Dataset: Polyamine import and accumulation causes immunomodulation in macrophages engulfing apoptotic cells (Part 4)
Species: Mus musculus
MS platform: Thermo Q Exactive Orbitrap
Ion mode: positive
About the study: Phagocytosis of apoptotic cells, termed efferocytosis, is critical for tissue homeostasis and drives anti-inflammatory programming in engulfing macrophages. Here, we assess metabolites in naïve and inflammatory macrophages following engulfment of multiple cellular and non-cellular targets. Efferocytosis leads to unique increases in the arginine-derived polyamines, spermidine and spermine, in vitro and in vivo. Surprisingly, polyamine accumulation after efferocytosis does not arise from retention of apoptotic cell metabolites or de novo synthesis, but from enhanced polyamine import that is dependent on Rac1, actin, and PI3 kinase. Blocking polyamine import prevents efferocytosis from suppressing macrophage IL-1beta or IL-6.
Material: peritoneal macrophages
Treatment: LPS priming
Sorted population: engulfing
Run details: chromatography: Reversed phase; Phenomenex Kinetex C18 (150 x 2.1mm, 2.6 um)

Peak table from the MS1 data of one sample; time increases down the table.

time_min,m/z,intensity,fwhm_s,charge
1.95,144.982,6.2e5,12,-
1.95,808.583,1.8e5,7,1
1.95,237.148,1.4e5,4,-
1.95,482.323,1.2e5,4,-
1.95,814.685,1.2e5,9,-
1.95,243.206,1.1e5,2,-
1.95,216.159,1.1e5,3,-
1.95,98.080,1.1e5,9,-
1.95,151.111,1.0e5,6,-
1.95,637.466,8.5e4,5,-
1.95,510.354,7.6e4,5,-
1.95,242.283,6.9e4,8,-
1.95,297.242,6.2e4,5,-
1.95,328.247,5.8e4,4,-
1.95,191.128,5.8e4,2,-
1.95,360.310,5.3e4,5,-
1.95,402.247,5.2e4,3,-
1.95,725.555,5.1e4,3,-
1.95,689.557,4.6e4,5,-
1.95,766.572,3.5e4,3,-
1.95,259.237,1.0e6,2,1
1.95,703.573,1.0e6,8,1
1.95,788.614,6.8e5,7,1
1.95,782.568,2.8e5,8,1
1.95,186.131,2.6e5,6,-
1.95,376.201,2.1e5,2,1
1.95,784.582,1.6e5,7,1
1.95,197.153,1.6e5,2,-
1.95,374.289,1.4e5,4,-
1.95,746.603,1.4e5,6,1
1.95,762.599,1.3e5,7,1
1.95,225.148,1.2e5,3,-
1.95,810.597,1.2e5,8,1
1.95,236.161,1.1e5,1,-
1.95,215.164,1.1e5,2,-
1.95,811.667,1.0e5,7,-
1.95,706.536,8.8e4,6,-
1.95,701.556,8.5e4,6,1
1.95,179.143,8.3e4,2,-
1.95,115.076,8.1e4,2,-
1.95,286.200,7.9e4,5,-
1.95,85.061,7.7e4,3,-
1.95,388.268,6.4e4,4,-
1.95,332.278,4.7e4,2,-
1.95,78.174,4.2e4,2,-
1.96,227.164,9.3e5,2,1
1.96,338.341,3.5e5,8,1
1.96,209.153,3.3e5,2,-
1.96,300.289,2.5e5,4,1
1.96,758.568,2.4e5,7,1
1.96,732.552,2.0e5,7,-
1.96,85.068,1.7e5,3,-
1.96,282.278,1.3e5,5,-
1.96,202.216,1.1e5,1,-
1.96,204.138,9.8e4,2,-
1.96,442.336,9.8e4,1,-
1.96,546.352,9.3e4,6,-
1.96,392.299,8.7e4,5,-
1.96,372.346,7.5e4,4,-
1.96,129.070,7.0e4,1,-
1.96,288.252,6.8e4,2,-
1.96,225.184,6.7e4,3,-
1.96,119.086,6.5e4,6,-
1.96,362.253,6.4e4,4,-
1.96,774.599,6.2e4,4,-
1.96,258.169,5.9e4,3,-
1.96,834.597,5.1e4,4,-
1.96,281.247,4.9e4,3,-
1.96,352.792,4.8e4,3,-
1.96,372.273,4.7e4,4,-
1.96,659.480,4.7e4,4,-
1.96,158.154,3.6e4,4,-
1.96,295.226,3.5e5,2,1
1.96,125.096,2.7e5,4,-
1.96,271.237,9.4e4,2,-
1.96,317.195,6.2e4,2,-
1.96,500.276,6.2e4,1,-
1.96,311.221,5.5e4,4,-
1.97,313.236,2.1e5,2,-
1.97,353.229,2.1e5,2,-
1.97,350.216,9.1e4,2,-
1.97,787.665,6.4e4,6,-
1.97,364.232,4.1e4,3,-
1.97,277.215,3.5e4,2,-
1.97,356.278,2.9e4,3,-
1.97,344.279,2.8e4,2,-
1.98,331.247,1.1e6,2,1
1.98,376.305,3.7e5,2,1
1.98,348.273,1.7e5,2,1
1.98,85.077,1.6e5,1,-
1.98,322.185,1.1e5,2,-
1.98,637.968,5.5e4,4,-
1.98,185.117,4.1e4,3,-
1.98,615.955,3.7e4,4,-
1.98,534.281,3.5e4,2,-
1.98,151.148,3.4e4,3,-
1.98,172.152,2.8e4,2,-
1.98,163.039,5.6e5,2,1
1.98,405.283,2.1e5,2,-
1.98,195.065,1.2e5,2,-
1.98,760.582,9.4e4,8,1
1.98,700.570,4.7e4,5,-
1.98,786.654,2.6e4,2,-
1.98,215.978,2.6e4,3,-
1.98,725.528,2.3e4,3,-
1.99,246.152,5.2e5,2,-
1.99,225.196,2.7e5,2,1
1.99,270.253,1.5e5,2,-
1.99,149.023,5.8e4,2,-
1.99,408.258,3.4e4,1,-
1.99,185.164,2.4e4,2,-
1.99,190.126,3.5e4,2,-
1.99,295.190,3.3e4,3,-
1.99,788.670,2.7e4,2,-
1.99,620.362,2.1e4,2,-
2.00,239.127,7.2e4,2,-
2.00,272.221,7.0e4,2,-
2.00,615.454,5.1e4,5,-
2.00,284.185,4.0e4,2,-
2.00,357.245,1.8e4,2,-
2.00,273.253,1.4e6,2,1
2.00,140.082,2.2e5,1,-
2.00,250.177,2.1e5,2,-
2.00,426.320,1.2e5,2,-
2.00,211.169,1.2e5,2,-
2.00,193.158,1.1e5,2,-
2.00,229.179,8.8e4,2,-
2.00,301.284,5.9e4,2,-
2.00,508.339,1.9e4,2,-
2.00,500.378,1.8e4,3,-
2.01,218.153,9.0e4,2,-
2.01,373.272,8.6e4,2,1
2.01,175.148,4.5e4,2,-
2.02,223.063,3.0e5,2,-
2.02,240.195,2.5e5,2,1
2.02,304.299,1.2e5,4,-
2.02,285.253,1.0e5,2,1
2.02,224.062,4.5e4,1,-
2.02,191.164,3.0e4,2,-
2.02,225.060,2.9e4,1,-
2.02,264.090,2.7e4,2,-
2.02,432.237,2.4e5,2,1
2.02,404.206,7.6e4,2,1
2.02,387.179,4.3e4,2,1
2.03,279.093,3.1e5,2,1
2.03,352.181,2.1e4,2,-
2.03,109.065,2.1e4,2,-
2.03,140.082,7.4e5,2,-
2.03,450.320,5.2e4,3,1
2.04,192.138,3.0e4,2,-
2.05,666.550,3.1e4,7,1
2.05,593.441,3.0e4,7,-
2.06,311.184,4.2e4,3,1
2.06,100.063,4.8e5,2,-
2.06,85.040,2.0e5,2,-
2.06,71.061,1.5e5,2,-
2.06,209.153,8.0e4,3,1
2.06,242.211,1.9e4,3,-
2.07,158.154,7.8e4,3,1
2.07,387.192,5.6e4,2,-
2.07,432.250,4.8e4,2,-
2.07,254.211,2.9e4,3,-
2.07,404.218,2.9e4,2,-
2.08,113.071,1.1e6,2,-
2.08,117.066,4.5e5,2,-
2.08,295.190,2.5e4,3,-
2.08,343.294,2.5e4,4,1
2.09,249.205,3.2e4,3,-
2.09,593.942,2.4e4,9,-
2.09,252.231,2.2e4,3,-
2.10,81.045,6.7e5,2,-
2.11,85.040,1.0e6,3,-
2.12,99.056,4.7e5,2,-
2.12,256.226,4.3e4,3,-
2.12,571.428,3.7e4,7,2
2.12,72.069,6.4e5,3,-
2.12,268.226,1.9e4,3,-
2.13,74.097,9.7e5,4,-
2.13,278.247,7.5e4,3,1
2.14,100.040,1.1e6,5,-
2.14,72.045,5.0e5,3,-
2.14,223.063,2.0e4,4,-
2.14,341.315,1.9e4,3,-
2.14,549.414,5.9e4,5,2
2.14,85.068,3.4e4,2,-
2.15,288.252,3.4e4,2,-
2.15,227.200,2.3e4,4,-
2.16,124.082,2.5e4,4,-
2.16,124.082,2.1e4,7,-
2.16,71.061,1.1e6,3,-
2.16,114.074,2.1e5,5,-
2.16,294.242,2.7e4,5,-
2.17,101.071,1.2e6,3,-
2.17,74.097,1.1e6,6,-
2.17,75.056,3.5e5,5,-
2.17,527.401,6.3e4,4,2
2.17,100.059,5.1e4,2,-
2.17,140.074,2.7e4,6,-
2.17,86.037,2.4e4,3,-
2.17,76.040,1.3e6,2,-
